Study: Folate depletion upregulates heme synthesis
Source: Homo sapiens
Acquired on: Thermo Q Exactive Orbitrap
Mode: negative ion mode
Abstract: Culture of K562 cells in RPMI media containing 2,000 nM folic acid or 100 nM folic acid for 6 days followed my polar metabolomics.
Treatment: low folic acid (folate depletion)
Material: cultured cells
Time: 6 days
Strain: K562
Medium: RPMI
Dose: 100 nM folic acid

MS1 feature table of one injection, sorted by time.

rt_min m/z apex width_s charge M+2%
1.89 403.088 9.2e4 13 - -
1.89 385.041 8.6e4 13 - -
1.89 325.020 7.8e4 6 - -
1.89 282.207 7.5e4 8 - -
1.91 498.289 5.5e5 12 1 -
1.91 337.067 3.2e5 17 - -
1.91 302.051 1.6e5 8 - -
1.91 368.099 1.2e5 14 - -
1.91 410.073 8.3e4 15 - -
1.93 242.030 7.1e5 9 1 -
1.93 282.025 5.4e5 11 1 -
1.93 185.154 3.3e5 13 - -
1.93 409.236 2.0e5 18 - -
1.93 318.083 1.7e5 11 - -
1.93 412.088 1.5e5 28 - -
1.93 333.046 1.5e5 9 - -
1.93 363.057 1.4e5 8 - -
1.93 486.088 9.1e4 12 - -
1.93 366.083 8.5e4 17 - -
1.93 336.073 8.1e4 15 - -
1.93 554.311 8.0e4 15 - -
1.95 330.083 7.5e5 10 - -
1.95 317.087 3.6e5 7 - -
1.95 428.083 1.7e5 30 - -
1.95 353.051 1.5e5 10 - -
1.96 264.051 4.5e5 9 - -
1.96 214.012 4.5e5 9 - -
1.96 341.051 2.6e5 12 - -
1.96 375.057 2.4e5 11 - -
1.96 153.019 2.2e5 11 - -
1.96 290.088 2.0e5 9 - -
1.96 326.088 1.8e5 25 - -
1.96 411.104 1.8e5 12 - -
1.96 504.099 1.6e5 14 - -
1.96 211.061 1.6e5 9 - -
1.96 286.093 1.5e5 11 - -
1.96 444.078 1.3e5 27 - -
1.96 239.031 1.1e5 5 - -
1.96 385.089 1.1e5 46 - -
1.96 395.073 8.6e4 28 - -
1.96 346.068 8.6e4 9 - -
1.96 355.031 8.3e4 13 - -
1.98 370.078 5.8e5 17 1 -
1.98 399.104 5.7e5 11 1 -
1.98 285.061 2.6e5 11 - -
1.98 266.988 2.5e5 11 - -
1.98 253.035 1.5e5 15 - -
1.98 396.057 1.2e5 12 - -
2.00 297.061 7.6e5 7 1 -
2.00 170.046 7.1e5 11 - -
2.00 303.072 7.0e5 9 1 16
2.00 295.057 5.7e5 10 1 -
2.00 287.077 5.4e5 10 1 -
2.00 340.067 4.9e5 21 - -
2.00 325.067 4.0e5 20 1 -
2.00 255.051 3.8e5 10 - -
2.00 281.041 3.1e5 16 - -
2.00 155.022 2.7e5 9 - -
2.00 333.091 2.5e5 10 - -
2.00 192.049 2.2e5 9 - -
2.00 557.330 2.1e5 18 - -
2.00 323.052 2.1e5 21 - -
2.00 373.078 1.9e5 9 - -
2.00 381.094 1.5e5 14 - -
2.00 442.099 1.5e5 12 - -
2.00 357.094 1.5e5 24 - -
2.00 170.009 1.5e5 21 - -
2.00 456.078 1.4e5 18 - -
2.00 303.062 1.4e5 16 - -
2.00 355.087 1.3e5 16 - -
2.00 322.057 1.2e5 17 - -
2.00 125.035 1.1e5 9 - -
2.00 415.099 1.1e5 10 - -
2.00 434.094 9.7e4 15 - -
2.00 331.086 9.6e4 13 - -
2.00 339.036 8.7e4 14 - -
2.00 268.986 8.5e4 10 - -
2.00 267.014 8.4e4 9 - -
2.02 225.004 4.7e5 8 - -
2.02 305.041 8.4e4 11 - -
2.04 340.031 2.1e5 13 - -
2.04 338.052 1.9e5 27 - -
2.04 278.030 1.9e5 15 - -
2.04 181.014 1.5e5 9 - -
2.04 251.031 1.5e5 10 - -
2.04 234.040 1.5e5 7 - -
2.04 325.057 1.3e5 14 - -
2.04 114.019 1.3e5 9 - -
2.04 344.099 1.2e5 23 - -
2.04 239.019 8.4e4 9 - -
2.04 313.041 8.0e4 10 - -
2.06 361.078 5.8e5 10 1 -
2.07 448.307 7.8e5 12 1 -
2.07 345.046 7.1e5 16 1 -
2.07 245.030 6.6e5 13 1 -
2.07 211.025 5.9e5 11 - -
2.07 328.067 5.0e5 21 - -
2.07 389.073 3.6e5 12 - -
2.07 289.020 3.5e5 9 - -
2.07 292.046 3.1e5 10 - -
2.07 314.088 2.8e5 9 - -
2.07 252.051 2.8e5 18 - -
2.07 252.015 2.5e5 8 - -
2.07 414.104 2.4e5 17 - -
2.07 224.020 2.2e5 11 - -
2.07 324.036 2.1e5 19 - -
2.07 330.046 2.0e5 9 - -
2.07 338.088 2.0e5 19 - -
2.07 229.134 1.9e5 8 - -
2.07 438.068 1.8e5 7 - -
2.07 400.089 1.6e5 29 - -
2.07 283.009 1.6e5 9 - -
2.07 220.178 1.5e5 53 - -
2.07 351.083 1.3e5 29 - -
2.07 257.103 1.1e5 5 - -
2.07 357.066 9.7e4 6 - -
2.07 297.081 9.6e4 6 - -
2.07 378.104 9.5e4 11 - -
2.07 421.062 7.6e4 9 - -
2.09 257.067 5.1e5 9 - -
2.09 276.072 3.0e5 9 - -
2.09 359.062 1.7e5 25 - -
2.09 427.099 8.4e4 26 - -
2.11 356.099 7.1e5 10 1 -
2.11 72.993 5.9e5 9 - -
2.11 280.046 4.2e5 15 - -
2.11 133.014 3.0e5 9 - -
2.11 316.103 2.7e5 6 - -
2.11 172.061 2.2e5 9 - -
2.11 230.067 2.2e5 14 - -
2.11 197.045 2.0e5 11 - -
2.11 199.061 2.0e5 11 - -
2.11 250.035 1.5e5 16 - -
2.11 355.067 1.4e5 26 - -
2.11 237.040 1.3e5 10 - -
2.11 403.052 1.1e5 17 - -
2.11 291.072 8.8e4 9 - -
2.11 271.058 7.5e4 4 - -
2.13 279.062 2.8e5 12 - -
2.14 129.092 7.9e5 11 - -
2.14 332.062 5.2e5 13 1 12
2.14 194.046 2.9e5 17 - -
2.14 251.067 2.5e5 10 - -
2.14 223.024 2.4e5 8 - -
2.14 231.050 2.3e5 6 - -
2.14 220.025 2.2e5 9 - -
2.14 355.078 2.2e5 14 - -
2.14 229.048 1.9e5 6 - -
2.14 264.015 1.9e5 5 - -
2.14 369.083 1.8e5 15 - -
2.14 253.046 1.6e5 15 - -
2.14 294.062 1.5e5 25 - -
2.14 229.071 1.4e5 4 - -
2.14 414.067 1.2e5 51 - -
2.14 393.094 9.3e4 19 - -
2.14 271.082 8.8e4 13 - -
2.14 307.067 8.1e4 6 - -
2.14 440.083 8.0e4 30 - -
2.14 297.036 7.8e4 4 - -
2.16 277.056 7.5e5 11 1 -
2.16 323.088 5.0e5 11 1 -
2.16 352.068 4.1e5 12 - -
2.16 365.099 1.9e5 13 - -
2.18 140.035 6.9e5 43 - -
2.18 327.072 6.9e5 7 - -
2.18 188.056 6.7e5 9 - -
2.18 224.056 5.8e5 16 - -
2.18 195.030 5.8e5 11 - -
2.18 126.020 5.0e5 13 - -
2.18 225.040 4.4e5 10 - -
2.18 187.007 4.0e5 9 - -
2.18 182.009 4.0e5 9 - -
2.18 404.083 3.4e5 7 - -
2.18 360.093 3.1e5 10 - -
2.18 342.083 2.6e5 23 - -
2.18 166.051 2.4e5 17 - -
2.18 346.041 2.4e5 7 - -
2.18 342.046 2.1e5 24 - -
2.18 228.041 2.1e5 6 - -
2.18 281.030 2.1e5 16 - -
2.18 348.093 2.0e5 8 - -
2.18 367.078 1.6e5 26 - -
2.18 390.067 1.6e5 11 - -
2.18 372.094 1.5e5 26 - -
2.18 231.123 1.4e5 4 - -
2.18 396.094 1.4e5 13 - -
2.18 334.078 1.4e5 9 - -
2.18 228.160 1.3e5 4 - -
2.18 263.067 1.3e5 11 - -
2.18 230.030 1.2e5 6 - -
2.18 225.052 1.1e5 12 - -
2.18 446.094 1.1e5 31 - -
2.18 144.030 1.1e5 11 - -
2.18 265.083 9.9e4 13 - -
2.18 409.088 8.3e4 29 - -
2.18 357.082 7.7e4 13 - -
2.18 270.024 7.5e4 4 - -
2.20 339.072 4.5e5 9 - -
2.20 503.104 1.1e5 10 - -
2.22 319.067 7.8e5 9 1 -
2.22 344.062 7.6e5 17 1 -
2.22 333.091 7.1e5 8 - -
2.22 195.989 6.6e5 11 - -
2.22 242.067 6.4e5 9 - -
2.22 296.077 5.7e5 17 - -
2.22 159.030 5.6e5 11 - -
2.22 305.051 4.7e5 11 1 24
2.22 331.067 4.3e5 23 - -
2.22 346.078 3.3e5 20 - -
2.22 372.057 3.2e5 20 - -
2.22 222.041 3.1e5 11 - -
2.22 141.019 3.1e5 39 - -
2.22 183.030 2.9e5 30 - -
2.22 113.012 2.8e5 11 - -
2.22 317.041 2.5e5 6 1 -
2.22 283.057 2.2e5 13 - -
2.22 181.062 2.2e5 15 - -
2.22 369.094 2.1e5 12 - -
2.22 284.077 2.0e5 17 - -
2.22 348.056 1.9e5 6 - -
2.22 353.063 1.8e5 19 - -
2.22 171.103 1.8e5 17 - -
2.22 302.088 1.8e5 13 - -
2.22 325.104 1.8e5 6 - -
2.22 266.030 1.7e5 28 - -
2.22 110.025 1.5e5 13 - -
2.22 293.041 1.5e5 14 - -
2.22 127.040 1.4e5 9 - -
2.22 266.066 1.4e5 14 - -
2.22 301.020 1.3e5 9 - -
2.22 344.035 1.3e5 6 - -
2.22 378.241 1.2e5 6 - -
2.22 313.104 1.2e5 9 - -
2.22 310.075 1.1e5 11 - -
2.22 359.110 1.1e5 6 - -
2.22 333.082 1.0e5 6 - -
2.22 268.082 1.0e5 13 - -
2.22 425.084 1.0e5 9 - -
2.22 418.099 1.0e5 13 - -
2.22 328.031 9.2e4 13 - -
2.22 383.109 9.2e4 27 - -
2.22 335.088 9.1e4 21 - -
2.22 363.084 8.9e4 13 - -
2.22 378.094 8.8e4 9 - -
2.22 458.094 8.8e4 21 - -
2.22 403.233 8.8e4 6 - -
2.22 449.094 8.7e4 4 - -
2.22 267.026 8.7e4 5 - -
2.22 236.056 8.6e4 9 - -
2.22 460.109 8.1e4 4 - -
2.22 329.099 7.9e4 6 - -
2.22 411.068 7.5e4 21 - -
2.23 340.104 7.3e5 8 1 -
2.23 265.046 4.0e5 8 - -
2.23 290.051 3.2e5 6 - -
2.23 309.073 3.0e5 14 - -
2.23 384.094 2.9e5 9 - -
2.23 376.088 2.6e5 24 - -
2.23 388.089 2.4e5 7 - -
2.23 237.051 2.3e5 10 - -
2.23 240.087 2.2e5 6 - -
2.23 311.088 1.9e5 10 - -
2.23 313.067 1.8e5 9 - -
2.23 297.073 1.8e5 9 - -
2.23 285.072 1.7e5 11 - -
2.23 295.046 1.6e5 11 - -
2.23 413.084 1.5e5 12 - -
2.23 239.067 1.0e5 18 - -
2.23 387.105 9.3e4 11 - -
2.23 401.073 7.9e4 15 - -
2.23 428.131 7.9e4 9 - -
2.25 378.044 7.2e5 6 1 -
2.25 300.072 6.6e5 8 1 -
2.25 232.046 5.7e5 23 - -
2.25 407.083 5.7e5 9 1 -
2.25 262.579 5.3e5 5 2 -
2.25 213.040 5.0e5 15 - -
2.25 234.062 4.8e5 16 - -
2.25 124.040 4.7e5 17 - -
2.25 202.036 4.3e5 9 - -
2.25 155.035 4.2e5 13 - -
2.25 254.697 4.0e5 9 - -
2.25 245.129 3.8e5 4 - -
2.25 377.073 3.8e5 11 1 -
2.25 312.072 3.7e5 21 - -
2.25 373.089 3.2e5 5 - -
2.25 354.047 3.1e5 12 - -
2.25 242.030 2.9e5 17 - -
2.25 142.014 2.9e5 24 - -
2.25 304.067 2.8e5 11 - -
2.25 315.083 2.6e5 6 - -
2.25 293.078 2.6e5 15 - -
2.25 272.049 2.5e5 11 - -
2.25 183.041 2.5e5 11 - -
2.25 256.082 2.5e5 8 - -
2.25 397.088 2.3e5 11 - -
2.25 327.083 2.3e5 9 - -
2.25 343.078 2.3e5 13 - -
2.25 208.061 2.2e5 11 - -
2.25 192.030 2.1e5 13 - -
2.25 403.098 2.1e5 6 - -
2.25 185.045 2.0e5 15 - -
2.25 282.062 2.0e5 29 - -
2.25 185.057 2.0e5 9 - -
2.25 249.051 1.9e5 13 - -
2.25 151.051 1.9e5 19 - -
2.25 139.040 1.7e5 9 - -
2.25 353.099 1.7e5 6 - -
2.25 223.036 1.7e5 8 - -
2.25 430.099 1.7e5 6 - -
2.25 246.062 1.7e5 12 - -
2.25 261.061 1.6e5 5 - -
2.25 373.078 1.6e5 12 - -
2.25 365.073 1.6e5 8 - -
2.25 277.046 1.5e5 9 - -
2.25 379.078 1.4e5 10 - -
2.25 445.098 1.4e5 10 - -
2.25 124.988 1.4e5 11 - -
2.25 401.084 1.4e5 6 - -
2.25 291.072 1.2e5 4 - -
2.25 227.067 1.2e5 12 - -
2.25 131.035 1.2e5 17 - -
2.25 306.073 1.1e5 6 - -
2.25 269.041 1.1e5 6 - -
2.25 241.046 1.1e5 6 - -
2.25 235.036 9.6e4 6 - -
2.25 298.093 8.9e4 6 - -
2.25 309.036 8.5e4 6 - -
2.25 395.110 8.4e4 15 - -
2.25 387.076 8.1e4 6 - -
2.25 337.104 8.0e4 6 - -
2.25 392.084 8.0e4 6 - -
2.25 317.099 7.9e4 4 - -
2.25 455.095 7.8e4 11 - -
2.25 471.077 7.7e4 13 - -
2.25 394.019 7.5e4 4 - -
2.27 402.104 5.6e5 18 - -
2.27 415.052 3.1e5 12 1 -
2.27 236.020 1.8e5 9 - -
2.27 334.094 1.6e5 13 - -
2.29 341.099 2.8e5 24 - -
2.29 301.067 1.2e5 11 - -
2.29 417.115 1.0e5 21 - -
2.29 343.031 9.3e4 6 - -
2.29 331.078 8.0e4 13 - -
2.29 260.077 7.6e4 4 - -
2.32 201.028 6.7e5 13 - -
2.32 108.009 6.3e5 17 - -
2.32 294.054 4.8e5 17 - -
2.32 194.009 4.0e5 19 - -
2.32 200.965 3.8e5 9 - -
2.32 183.049 3.2e5 19 - -
2.32 201.022 2.7e5 15 - -
2.32 239.031 1.4e5 12 - -
2.32 344.120 1.2e5 6 - -
2.32 368.110 1.0e5 9 - -
2.32 275.060 9.4e4 11 - -
2.32 185.112 8.3e4 13 - -
2.36 300.109 5.2e5 21 - -
2.36 122.025 4.2e5 19 - -
2.36 84.009 2.8e5 9 - -
2.36 303.054 1.6e5 13 - -
2.36 125.996 1.5e5 13 - -
2.36 325.031 1.2e5 12 - -
2.36 341.063 1.1e5 15 - -
2.36 403.109 8.1e4 12 - -
2.36 418.099 7.4e4 4 - -
2.39 201.053 6.4e5 15 - -
2.39 201.117 4.4e5 13 - -
2.39 150.019 3.0e5 17 - -
2.39 299.060 2.5e5 20 1 -
2.39 213.051 2.4e5 26 - -
2.39 125.024 2.1e5 15 - -
2.39 242.055 1.4e5 12 - -
2.39 307.126 1.3e5 21 - -
2.39 149.036 1.2e5 15 - -
2.39 233.154 1.0e5 13 - -
2.39 241.048 9.0e4 9 - -
2.39 87.045 8.8e4 13 - -
2.39 429.115 8.5e4 4 - -
2.39 765.532 7.8e4 9 - -
2.43 111.009 7.1e5 19 - -
2.43 154.051 3.3e5 34 - -
2.43 218.067 1.8e5 26 - -
2.43 142.027 1.8e5 11 - -
2.43 201.059 1.4e5 9 - -
2.43 208.025 1.3e5 30 - -
2.43 242.103 1.1e5 13 - -
2.43 263.067 8.6e4 6 - -
2.47 314.051 6.1e5 25 1 -
2.47 172.991 5.4e5 11 - -
2.47 300.036 3.6e5 39 - -
2.47 197.057 3.5e5 19 - -
2.47 143.035 3.3e5 30 - -
2.47 355.067 2.9e5 12 - -
2.47 267.062 2.7e5 26 - -
2.47 311.052 2.6e5 18 - -
2.47 200.962 2.3e5 9 - -
2.47 255.062 1.9e5 25 - -
2.47 151.003 1.7e5 13 - -
